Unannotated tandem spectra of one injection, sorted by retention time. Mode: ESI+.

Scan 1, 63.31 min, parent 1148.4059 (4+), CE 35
strong (>30%): 926.0643 961.3872 1334.1505 1334.8207 1369.9154 1419.3992 1469.0172
medium (5-30%): 770.3925 826.7931 869.5829 876.3705 905.0392 962.1115 1525.6261

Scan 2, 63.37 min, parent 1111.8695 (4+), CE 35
strong (>30%): 704.9995 1518.6870 1519.4396
medium (5-30%): 648.5284 696.1707 859.6338 1012.9570 1050.8359 1364.0791 1364.8500 1408.7983 1575.8754
weak (<5%): 639.4650 1575.1187

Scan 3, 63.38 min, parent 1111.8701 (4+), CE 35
strong (>30%): 704.9795 1518.2775 1519.0187
medium (5-30%): 591.7007 648.2552 695.9542 859.5435 1012.8528 1363.7240 1364.3254 1408.6393 1574.6919 1575.4459
weak (<5%): 639.5298

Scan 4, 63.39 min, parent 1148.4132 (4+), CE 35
strong (>30%): 876.3234 926.0889 961.6532 1334.1512 1334.9049 1370.4640 1419.5035 1469.0553
medium (5-30%): 770.5927 826.8505 876.9664 1369.6597 1420.3434 1525.6484

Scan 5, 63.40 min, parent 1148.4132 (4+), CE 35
strong (>30%): 876.3872 961.4397 962.1781 1334.5581 1335.2389 1335.9054 1371.0448 1420.1602 1470.1627
medium (5-30%): 877.0615 925.9484 926.5778 1370.2000 1526.2008

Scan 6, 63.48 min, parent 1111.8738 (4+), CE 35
strong (>30%): 1519.1602
medium (5-30%): 591.8922 648.4130 696.0723 705.0350 859.6263 1013.1855 1363.8931 1364.6495 1408.7034 1518.3555
weak (<5%): 639.5531 1050.8027 1575.9426

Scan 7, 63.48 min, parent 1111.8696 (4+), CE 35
strong (>30%): 704.9494 1518.2145 1519.0409
medium (5-30%): 591.8723 648.4075 695.9506 859.6807 1012.8397 1050.6367 1363.9767 1408.7477 1575.0570
weak (<5%): 1295.7539 1364.8800

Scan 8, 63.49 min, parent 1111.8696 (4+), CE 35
strong (>30%): 1519.4728
medium (5-30%): 648.4811 705.1299 1013.3867 1364.9349 1408.7362
weak (<5%): 591.5511 639.6929 696.1060 1051.1770 1409.8536 1486.7410 1518.3092 1575.5482

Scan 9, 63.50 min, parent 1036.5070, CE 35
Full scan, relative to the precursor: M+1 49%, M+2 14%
strong (>30%): 1000.4944 1017.8317 1018.4934
medium (5-30%): 838.1061 999.7832
weak (<5%): 820.5422 837.3375 838.7147 853.2887 856.4121 871.1814 873.5131 889.1483 932.3616

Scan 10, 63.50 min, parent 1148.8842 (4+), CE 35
strong (>30%): 876.5153 926.1122 961.4956 962.1779 1334.5900 1335.3673 1370.1234 1420.0238
medium (5-30%): 770.3243 827.0967 1370.8092 1419.1578 1469.0021 1526.2723

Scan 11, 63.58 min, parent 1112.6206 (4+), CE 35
strong (>30%): 704.9709 1518.6791 1519.4259
medium (5-30%): 591.8029 648.4754 859.6022 1013.0872 1050.7740 1364.0184 1364.7550 1408.6731
weak (<5%): 649.0901 705.9915 1409.8112

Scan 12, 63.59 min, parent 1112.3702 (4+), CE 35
strong (>30%): 704.9766 1518.6615 1519.3890
medium (5-30%): 591.7744 648.3207 859.4806 1012.7903 1363.8738 1364.6835 1408.7278 1518.0522
weak (<5%): 809.8031 1409.8137 1575.0477

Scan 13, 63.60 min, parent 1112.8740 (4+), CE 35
strong (>30%): 1519.2927
medium (5-30%): 648.5159 696.1417 704.9119 705.5244 1012.9355 1013.6311 1364.7130 1408.7985 1518.2798 1520.1515
weak (<5%): 859.4844 1365.6051 1575.5764

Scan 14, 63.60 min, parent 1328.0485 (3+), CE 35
strong (>30%): 1357.2377 1357.9575 1370.5702 1371.5325 1406.6884 1463.4496 1477.1495 1604.5519 1605.6129 1618.6934 1619.6871
medium (5-30%): 1420.6530 1464.5131 1617.7570

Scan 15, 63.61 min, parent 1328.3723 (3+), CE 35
strong (>30%): 1357.1672 1358.0970 1371.1267 1463.5339 1477.0925 1605.1786 1606.1075 1618.5428 1619.5756
medium (5-30%): 1406.8428 1407.6370 1464.5186 1478.0363 1604.3195

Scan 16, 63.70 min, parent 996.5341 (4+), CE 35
strong (>30%): 775.5713 860.8417 910.0031 914.2371 938.4447 975.6426 976.4602 1068.2450 1070.2543 1081.2981 1082.2727 1131.3240 1216.3214 1217.1626

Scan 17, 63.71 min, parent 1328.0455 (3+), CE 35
strong (>30%): 1357.3293 1371.0150 1407.0554 1462.7389 1463.6094 1476.8258 1477.6515 1604.1783 1604.8624 1605.5923 1618.1571 1619.1556
medium (5-30%): 1370.1947 1464.4027

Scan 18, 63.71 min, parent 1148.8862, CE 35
strong (>30%): 826.8529 876.3298 877.0496 926.0930 961.6031
medium (5-30%): 762.3127 770.5439 819.8444 827.5657 905.1313 912.0837 917.0182 952.6012 962.5164

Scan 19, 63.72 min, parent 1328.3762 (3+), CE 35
strong (>30%): 1357.5049 1462.9753 1463.9318 1605.0543 1606.1826
medium (5-30%): 1358.5396 1371.2441 1371.9294 1406.5861 1407.4320 1464.9237 1477.4523 1618.4414 1619.4584

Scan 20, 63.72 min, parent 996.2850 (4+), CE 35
strong (>30%): 909.6504 914.3999 1070.2261 1081.3069 1082.0983 1130.8105 1370.5071
medium (5-30%): 774.6525 859.5631 908.5375 1129.8436 1206.2872 1215.2753 1240.5786

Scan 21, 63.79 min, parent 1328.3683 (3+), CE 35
strong (>30%): 1358.0725 1464.0658 1604.5790 1605.6705 1618.9669
medium (5-30%): 1357.2555 1370.5483 1371.5931 1406.3920 1407.1979 1463.0563 1476.6471 1477.9907 1620.0626

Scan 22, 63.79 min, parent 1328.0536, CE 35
strong (>30%): 606.3557 623.9982 771.1616 1036.1396 1038.2654 1070.1705 1119.4236 1167.1299 1202.2246 1203.2537 1215.3624 1216.2391 1240.6255 1266.3285

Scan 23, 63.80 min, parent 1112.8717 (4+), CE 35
strong (>30%): 1519.4790
medium (5-30%): 648.4107 705.0845 859.7394 1013.2395 1365.0236 1408.6628 1518.3229 1575.9253
weak (<5%): 591.8260 649.1943 695.9330 706.0281 1364.0699

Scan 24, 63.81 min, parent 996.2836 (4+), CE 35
strong (>30%): 908.9542 910.2064 914.3816 975.4701 976.1532 1070.4474 1080.8579 1081.7230 1130.7997 1158.0050 1186.7623 1215.7974 1216.6272
medium (5-30%): 938.4354

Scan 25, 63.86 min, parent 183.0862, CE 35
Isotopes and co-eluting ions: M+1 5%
strong (>30%): 146.9611 164.9517
medium (5-30%): 128.9486 141.8773
weak (<5%): 68.9766 86.8895 98.9907 110.9260 123.0619 154.9156

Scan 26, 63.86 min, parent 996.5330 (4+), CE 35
strong (>30%): 859.4471 909.8771 910.9080 914.0226 915.0199 975.9038 1071.0983 1081.6494 1082.2917 1119.9180 1131.1995 1132.0714 1216.6960 1371.7565

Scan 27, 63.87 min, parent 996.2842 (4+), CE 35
strong (>30%): 860.4313 909.9744 937.9539 938.6749 975.3652 976.1422 1070.0767 1070.9185 1081.8265 1130.7181 1157.5796 1215.9565 1216.7904 1370.7042

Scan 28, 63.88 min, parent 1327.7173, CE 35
strong (>30%): 623.9943 771.0489 773.0743 1036.0870 1038.3154 1067.9861 1070.1254 1119.0261 1167.3188 1201.8716 1202.6985 1215.9408 1222.3962 1266.5046

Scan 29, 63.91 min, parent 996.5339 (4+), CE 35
strong (>30%): 910.3319 975.9802 1070.8307 1081.0542 1081.8606 1131.2146 1132.3223 1158.2446 1216.8712
medium (5-30%): 1068.3326 1070.1385 1082.6213 1119.7776 1215.9226

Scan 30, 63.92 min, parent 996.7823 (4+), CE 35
strong (>30%): 909.8350 976.7151 1070.3630 1071.2991 1082.2175 1131.1555 1132.0540 1158.3389 1216.8695
medium (5-30%): 905.4911 914.9415 975.8252 1118.7107 1215.9015

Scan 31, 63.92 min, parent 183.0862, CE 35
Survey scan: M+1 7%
strong (>30%): 146.9827 164.9377
medium (5-30%): 129.0494 141.9332
weak (<5%): 68.9901 86.9335 98.9170 110.9573 122.9884 155.0186

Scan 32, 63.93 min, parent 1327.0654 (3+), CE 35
strong (>30%): 1357.5212 1358.5513 1407.0941 1407.9862 1463.1676 1463.7998 1464.4496 1605.0626 1606.2174 1619.1713
medium (5-30%): 1203.3584 1371.4944 1477.5564 1620.0682

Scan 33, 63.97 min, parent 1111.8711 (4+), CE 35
strong (>30%): 705.0508 1013.2134 1518.6484 1519.4626
medium (5-30%): 591.9492 648.5054 696.0583 859.6760 1050.7086 1295.7529 1364.0490 1364.8951 1408.6266 1575.6394

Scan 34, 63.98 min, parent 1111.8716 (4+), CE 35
strong (>30%): 704.8840 1518.3048 1519.0450
medium (5-30%): 591.8795 648.4976 696.1420 705.5952 859.5640 1012.7325 1013.3984 1363.7201 1364.5598 1408.7006
weak (<5%): 639.6635

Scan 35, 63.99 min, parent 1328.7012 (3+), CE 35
strong (>30%): 1357.0989 1358.2344 1408.1005 1463.5895 1464.5653 1605.1746 1606.1758 1619.5939
medium (5-30%): 773.1335 1371.1289 1372.0549 1407.0865 1477.5311 1618.7273

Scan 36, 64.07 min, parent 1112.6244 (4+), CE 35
strong (>30%): 705.0294 1519.1425
medium (5-30%): 648.5344 859.7399 1013.0330 1364.0441 1364.7994 1408.8666 1518.3895 1520.0223
weak (<5%): 591.7520 695.7844 1050.5718 1575.8041

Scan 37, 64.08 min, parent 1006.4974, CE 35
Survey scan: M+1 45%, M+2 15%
strong (>30%): 988.3521
medium (5-30%): 310.1588 951.5109 970.3887 977.5669
weak (<5%): 820.7047 844.3011 859.2407 861.4301 947.4373 967.2803 967.9974 972.9194 976.3040

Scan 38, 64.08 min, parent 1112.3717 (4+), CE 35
strong (>30%): 704.9792 1518.5707 1519.3876
medium (5-30%): 648.3635 1012.8418 1363.9244 1408.7848
weak (<5%): 535.4060 582.8127 591.9744 696.1351 859.4780 1050.4016 1575.3408

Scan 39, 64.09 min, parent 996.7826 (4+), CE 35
strong (>30%): 775.5582 860.2465 914.7848 938.8330 975.8839 976.8087 1068.2456 1070.5605 1071.2041 1082.3049 1118.3667 1131.3861 1132.1249 1158.5729

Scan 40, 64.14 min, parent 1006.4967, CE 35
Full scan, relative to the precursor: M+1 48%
strong (>30%): 988.3182
medium (5-30%): 310.2859 951.8076 970.2302 976.6836 987.6519
weak (<5%): 844.4446 859.1743 942.9489 953.3625 965.5537 967.9923 968.9351 977.7067

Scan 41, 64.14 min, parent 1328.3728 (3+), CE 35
strong (>30%): 1357.1132 1358.5092 1407.0187 1463.1339 1463.9274 1605.2069 1619.1598
medium (5-30%): 1357.7888 1370.9601 1464.6117 1477.0430 1477.9191 1604.2125 1606.0278

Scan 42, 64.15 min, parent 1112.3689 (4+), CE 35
strong (>30%): 704.9771 1518.6055
medium (5-30%): 648.4490 696.0953 1012.8481 1363.7355 1364.7358 1408.7418 1519.4323
weak (<5%): 591.8555 639.3766 859.5391 1409.6368 1575.8763

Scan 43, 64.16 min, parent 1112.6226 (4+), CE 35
strong (>30%): 705.0151 1518.5519 1519.3781
medium (5-30%): 592.0338 648.5300 696.0939 1013.0571 1364.1093 1364.9218 1408.7101
weak (<5%): 859.2898 1050.6837 1409.7894 1575.2233

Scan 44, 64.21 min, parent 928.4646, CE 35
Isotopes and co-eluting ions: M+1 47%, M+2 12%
strong (>30%): 766.3489
medium (5-30%): 643.3588 677.4556 748.3174 765.6639 892.3729
weak (<5%): 625.3632 676.5763 764.4022 790.5731 808.2895 856.4754 874.4759 910.3657

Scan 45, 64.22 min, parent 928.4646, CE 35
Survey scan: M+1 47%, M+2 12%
strong (>30%): 767.3751
medium (5-30%): 644.4080 678.5402 749.3429 766.6551 875.5745 893.4562
weak (<5%): 643.5928 677.5784 765.8427 791.4952 809.3775 857.4494 911.4075

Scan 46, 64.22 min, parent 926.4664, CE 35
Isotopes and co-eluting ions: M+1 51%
strong (>30%): 764.3059
medium (5-30%): 643.3690 675.3753 746.3749 890.3193
weak (<5%): 729.5106 788.5117 806.3383 854.3810 872.3865 908.3262

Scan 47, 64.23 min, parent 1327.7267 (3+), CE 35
strong (>30%): 1357.8319 1370.4370 1371.3481 1407.0426 1463.2072 1463.9611 1476.4595 1604.2433 1605.0934 1606.0020 1618.0870
medium (5-30%): 1356.5261 1618.7805 1619.4015

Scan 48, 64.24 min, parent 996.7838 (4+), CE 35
strong (>30%): 860.4573 910.4832 976.2883 1068.5192 1070.7244 1081.4039 1082.4253 1131.8296 1188.2803 1216.8623 1357.9796
medium (5-30%): 914.0269 1083.3591 1195.2357

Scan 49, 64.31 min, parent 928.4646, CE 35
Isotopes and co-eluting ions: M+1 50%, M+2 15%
strong (>30%): 766.3361
medium (5-30%): 643.3649 677.4899 748.3080 765.6643 874.3792
weak (<5%): 625.4461 641.4995 676.6766 731.4450 790.5693 856.4020 892.3139 910.4224

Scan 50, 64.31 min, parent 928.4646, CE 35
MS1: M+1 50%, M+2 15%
strong (>30%): 767.3288
medium (5-30%): 644.4883 678.4399 749.3917 766.3140 875.3107 893.3371
weak (<5%): 643.3712 677.4545 748.5542 791.4142 809.2984 857.4595 911.3101

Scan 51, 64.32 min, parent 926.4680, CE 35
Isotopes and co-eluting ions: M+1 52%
strong (>30%): 764.3809
medium (5-30%): 643.3807 675.4304 746.4365 872.4119 890.4860
weak (<5%): 625.4582 729.4267 788.4850 806.2946 854.4651 908.3835

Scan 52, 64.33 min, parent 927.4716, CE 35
strong (>30%): 765.3804
medium (5-30%): 644.3231 676.4521 747.4133 764.5587 873.4391 891.4417
weak (<5%): 675.4402 730.4142 746.3142 789.4398 807.4181 855.4880 909.3965

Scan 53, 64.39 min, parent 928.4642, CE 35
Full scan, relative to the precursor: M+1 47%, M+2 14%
strong (>30%): 766.2980
medium (5-30%): 643.3996 677.3813 748.3398 892.4174
weak (<5%): 625.4152 731.5267 790.5042 808.3460 856.3647 874.4040 910.3875

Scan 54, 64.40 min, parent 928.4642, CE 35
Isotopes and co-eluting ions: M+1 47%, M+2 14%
strong (>30%): 767.3360
medium (5-30%): 644.3934 678.3934 749.3722 766.4856 875.3804 893.3578
weak (<5%): 643.4073 677.4277 748.5018 791.4326 809.3713 857.4587 911.3281

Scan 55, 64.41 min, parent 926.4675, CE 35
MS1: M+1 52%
strong (>30%): 764.3117
medium (5-30%): 643.4440 675.4572 746.3483
weak (<5%): 657.4367 729.5136 788.3577 806.3609 854.3713 872.4040 890.4433 908.2949

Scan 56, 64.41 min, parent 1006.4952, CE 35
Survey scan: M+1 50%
strong (>30%): 988.3689
medium (5-30%): 951.6287 987.3842
weak (<5%): 705.5074 738.6945 826.4521 844.4479 849.5521 877.8977 900.7500 944.9808 970.5073 976.9927 995.2805

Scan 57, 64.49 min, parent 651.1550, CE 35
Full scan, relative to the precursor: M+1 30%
strong (>30%): 271.0575 519.1962
medium (5-30%): 565.0992
weak (<5%): 313.0927 403.1776 433.1592 475.1634 607.1072 633.2800

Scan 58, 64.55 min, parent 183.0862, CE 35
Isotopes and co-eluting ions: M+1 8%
strong (>30%): 146.9790 164.9456
medium (5-30%): 129.0157 141.9225
weak (<5%): 68.9383 98.9849 110.9400 123.0854 155.1087

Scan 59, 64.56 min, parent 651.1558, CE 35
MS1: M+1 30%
strong (>30%): 271.1294 519.0893
medium (5-30%): 565.1279
weak (<5%): 312.9852 403.2841 433.1235 475.1550 501.1385

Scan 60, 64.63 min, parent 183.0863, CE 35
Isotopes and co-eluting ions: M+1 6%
strong (>30%): 146.9836 164.9704
medium (5-30%): 128.9906 141.9583
weak (<5%): 68.9403 99.0417 111.0221 123.0582

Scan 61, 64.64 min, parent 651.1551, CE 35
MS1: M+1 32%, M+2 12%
strong (>30%): 271.1031 519.1512
medium (5-30%): 433.0598
weak (<5%): 403.1147 475.1454 501.0611 565.0802 633.2381

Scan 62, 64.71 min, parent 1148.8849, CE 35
strong (>30%): 770.6963 826.8367 876.6085 926.0464 961.4241 962.0256
medium (5-30%): 686.6797 714.2003 818.1714 827.4850 855.4485 867.6606 905.0957 911.9148

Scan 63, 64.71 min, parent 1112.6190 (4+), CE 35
strong (>30%): 1519.2201
medium (5-30%): 591.8282 648.5455 704.9720 1013.0905 1363.9379 1364.7468 1408.6564 1518.2885
weak (<5%): 695.9735 859.4973 1050.6918 1409.7125 1575.2021

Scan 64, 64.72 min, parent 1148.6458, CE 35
strong (>30%): 876.3014 925.9624 961.6261
medium (5-30%): 770.5989 819.9573 826.8702 867.8120 877.1356 904.9572 926.7794 938.2655 938.9750 952.8353 962.6968

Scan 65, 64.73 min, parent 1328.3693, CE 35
strong (>30%): 624.0114 626.1360 771.0562 772.1164 773.0214 1036.1497 1037.2485 1038.1649 1069.4829 1070.6575 1119.2971 1202.7837 1215.5823 1240.5718

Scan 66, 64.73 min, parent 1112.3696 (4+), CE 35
strong (>30%): 704.9681 1518.4825 1519.3744
medium (5-30%): 591.9266 648.5743 859.5737 1012.9084 1050.5253 1295.7117 1364.5526 1408.7744 1574.7593 1575.7399 1631.7894

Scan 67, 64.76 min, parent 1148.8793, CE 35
strong (>30%): 770.3828 827.0907 876.4595 877.1742 926.1257 961.3743 962.0896
medium (5-30%): 713.9172 867.2806 869.5563 904.7228 926.9436 939.1212 1137.3241

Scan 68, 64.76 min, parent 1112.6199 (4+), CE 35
strong (>30%): 704.7563 1518.7228 1519.5187
medium (5-30%): 639.7612 648.4867 696.0487 705.4638 859.6410 1013.1222 1363.9613 1364.8375 1408.8346 1414.4340 1575.6678

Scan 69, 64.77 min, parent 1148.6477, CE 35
strong (>30%): 827.0916 876.5662 926.0785 961.6121
medium (5-30%): 714.1693 770.3392 817.9513 819.8514 867.9149 905.1576 911.9125 927.0009 938.8069 952.6776

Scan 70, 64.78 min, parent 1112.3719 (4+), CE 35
strong (>30%): 704.9434 1518.2401 1519.0306
medium (5-30%): 592.0273 648.4908 695.8551 1012.9392 1363.7484 1364.6606 1408.6417
weak (<5%): 859.6161 1050.7114 1486.7131 1575.2834

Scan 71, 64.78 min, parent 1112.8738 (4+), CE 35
strong (>30%): 1519.4795
medium (5-30%): 648.2297 705.0620 1013.2542 1051.0093 1364.2025 1364.9916 1408.6871 1518.3508
weak (<5%): 591.6044 649.0086 695.9998 1409.6849 1575.5970

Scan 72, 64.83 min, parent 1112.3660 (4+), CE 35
strong (>30%): 704.8726 1518.5851 1519.4846
medium (5-30%): 639.6632 648.2968 696.0479 705.6438 859.6428 1012.8743 1363.8954 1364.6688 1408.8560
weak (<5%): 1295.8596 1574.9843

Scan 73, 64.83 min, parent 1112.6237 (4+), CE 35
strong (>30%): 1518.9950
medium (5-30%): 591.8708 648.5170 704.8837 705.6514 859.5076 1012.6544 1013.3472 1364.5663 1408.5953 1409.8563 1518.1516 1519.8729 1575.3503

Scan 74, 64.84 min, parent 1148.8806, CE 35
strong (>30%): 827.0780 876.6165 926.1608 961.7021
medium (5-30%): 705.6898 770.6163 820.0464 869.4720 904.8905 911.8295 912.6354 916.9879 952.7422 1137.4298

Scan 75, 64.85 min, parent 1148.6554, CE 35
strong (>30%): 827.2950 876.3549 926.0143 961.3333 962.2439
medium (5-30%): 584.1313 622.6050 713.9203 714.5479 770.5797 818.2061 868.0311 877.1984 912.1309

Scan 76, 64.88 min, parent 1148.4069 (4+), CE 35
strong (>30%): 876.5547 961.5914 1334.9269 1370.1320
medium (5-30%): 686.5886 826.8429 925.9391 926.5997 1334.1466 1370.9010 1419.6119 1420.4396 1469.4325 1526.2013

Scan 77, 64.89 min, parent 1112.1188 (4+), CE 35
strong (>30%): 1518.6442
medium (5-30%): 648.4830 696.1064 704.9774 1012.8054 1050.8226 1087.8461 1363.8380 1408.6469
weak (<5%): 859.5842 998.3979 1413.1880 1486.9873 1519.9181

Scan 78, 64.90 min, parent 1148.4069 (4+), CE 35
strong (>30%): 876.6877 962.0021 1335.5457 1371.2452 1419.9261
medium (5-30%): 770.3514 826.9045 926.1451 961.3641 1334.6488 1370.3846 1420.8477 1469.6403 1470.3372

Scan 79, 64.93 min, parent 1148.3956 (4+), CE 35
strong (>30%): 876.5762 926.0095 961.5447 1334.4772 1335.3878 1369.9530 1419.6516
medium (5-30%): 770.4689 827.0221 1370.7861 1420.5325 1469.1796 1469.8979 1525.6785

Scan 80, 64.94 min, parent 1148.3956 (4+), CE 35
strong (>30%): 827.2328 876.5710 961.5184 1334.6805 1335.5665 1420.5302 1469.7267
medium (5-30%): 925.9105 926.5109 962.1471 1370.1283 1370.8068 1371.5121 1470.3802

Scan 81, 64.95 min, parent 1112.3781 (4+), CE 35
strong (>30%): 704.7894 1518.6453 1519.4467
medium (5-30%): 591.8022 648.3474 695.8366 696.4746 705.5442 1013.0432 1364.1891 1408.7604 1575.6360
weak (<5%): 639.2992 1050.5839

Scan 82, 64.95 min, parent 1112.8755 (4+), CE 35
strong (>30%): 705.0610 1519.7150
medium (5-30%): 648.5298 859.4838 1013.3931 1365.1090 1408.6233 1409.7345 1518.7394 1576.1239
weak (<5%): 592.0503 696.4938 1050.8336 1364.3044

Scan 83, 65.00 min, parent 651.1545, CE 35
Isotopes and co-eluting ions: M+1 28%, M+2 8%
strong (>30%): 271.0362 519.0708
medium (5-30%): 565.2228
weak (<5%): 403.1567 433.1522 475.1066 501.1545 633.2390

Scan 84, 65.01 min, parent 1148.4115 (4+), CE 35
strong (>30%): 827.1044 876.3824 926.0951 961.6354 1334.5035 1335.2758 1370.1244 1370.8485 1420.2502 1469.5477
medium (5-30%): 877.0502 1335.9559 1419.5382 1420.9338

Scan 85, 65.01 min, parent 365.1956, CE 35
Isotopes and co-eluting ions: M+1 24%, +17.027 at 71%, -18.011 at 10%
strong (>30%): 346.9745
medium (5-30%): 305.1288 306.0638 307.2448 329.1723 347.9022
weak (<5%): 237.2268 251.1514 267.0192 303.3193 319.1957 323.3575 335.1144 348.6986

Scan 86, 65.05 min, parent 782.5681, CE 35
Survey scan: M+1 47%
strong (>30%): 271.1065 519.0087 651.1280 765.5089
medium (5-30%): 287.1682 297.1841 319.2296 403.2241 502.3536 503.5187 520.8087 599.2452 633.2426 723.4805

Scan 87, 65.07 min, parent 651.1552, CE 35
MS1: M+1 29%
strong (>30%): 271.0282 519.1863
weak (<5%): 313.1587 403.1226 433.1131 475.1182 501.0496 565.0444 633.2624

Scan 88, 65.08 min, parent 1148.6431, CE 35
strong (>30%): 827.0646 876.5836 926.0328 961.5134
medium (5-30%): 687.2335 714.1661 770.3932 820.1442 867.4286 869.7421 905.0101 912.0355 926.7791 962.4221

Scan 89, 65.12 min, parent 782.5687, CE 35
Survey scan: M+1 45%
strong (>30%): 270.9610 403.2547 502.7659 519.1921 651.2345
medium (5-30%): 517.4419 520.4813 521.5153 599.7598 629.6965 649.4333 728.9849 735.4357 765.3018

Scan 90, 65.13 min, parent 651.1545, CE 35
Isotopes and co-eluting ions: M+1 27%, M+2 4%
strong (>30%): 271.0785 519.1175
medium (5-30%): 565.1619
weak (<5%): 313.1844 403.1857 433.0605 474.9867 501.1819 632.8707

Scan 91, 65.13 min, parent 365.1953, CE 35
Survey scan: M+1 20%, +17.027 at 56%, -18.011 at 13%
strong (>30%): 347.1091
medium (5-30%): 203.1093 225.0385 307.1844 319.1978
weak (<5%): 176.9519 185.0497 202.0398 265.2640 273.2034 306.1286 347.9975 348.9764 359.1982

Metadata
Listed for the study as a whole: Petroselinum crispum, blank sample
Acquired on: LTQ-FT (Thermo Fisher Scientific)
Sample: organism: Petroselinum crispum; treatment: greenhouse grown, 34S labeled; cultivar: Paramount; tissue: shoot
Project: LC-MS analysis of parsley
Repository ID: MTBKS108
